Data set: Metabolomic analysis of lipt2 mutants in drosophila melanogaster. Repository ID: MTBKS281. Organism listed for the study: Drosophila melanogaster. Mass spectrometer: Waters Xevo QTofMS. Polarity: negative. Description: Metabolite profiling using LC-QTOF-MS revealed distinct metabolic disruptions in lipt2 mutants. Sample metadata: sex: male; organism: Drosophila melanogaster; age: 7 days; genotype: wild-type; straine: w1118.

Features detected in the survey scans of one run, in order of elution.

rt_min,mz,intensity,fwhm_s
15.39,255.233,1.1e4,5
15.39,100.934,1.0e3,17
15.39,511.472,6.2e2,4
15.39,128.951,6.7e1,28
15.39,98.941,6.4e1,17
15.39,753.550,4.9e1,6
15.39,529.465,4.6e1,10
15.39,588.516,4.3e1,4
15.40,130.944,1.0e3,40
15.40,132.944,5.8e1,23
15.40,495.305,5.8e1,8
15.40,797.596,4.2e1,7
15.41,537.490,2.7e2,5
15.41,317.224,1.6e2,5
15.43,281.248,6.4e3,5
15.43,563.503,2.9e2,3
15.43,327.257,1.3e2,4
15.43,613.528,8.7e1,6
15.43,153.869,5.2e1,22
15.44,281.543,2.0e2,5
15.44,200.098,5.1e1,10
15.44,155.865,4.1e1,19
15.46,269.249,3.0e2,6
15.46,391.290,1.4e2,27
15.47,112.988,4.4e1,8
15.48,307.243,1.1e2,4
15.48,230.869,8.6e1,41
15.49,405.305,3.5e1,17
15.50,377.275,1.1e2,37
15.51,391.288,1.4e2,13
15.51,738.508,6.6e1,10
15.53,295.266,5.4e1,6
15.58,283.558,3.1e2,4
15.58,136.892,1.9e2,34
15.58,153.870,6.7e1,8
15.58,615.538,5.2e1,6
15.58,753.562,3.5e1,7
15.58,141.017,3.4e1,3
15.60,283.264,5.3e3,6
15.60,134.894,5.5e2,35
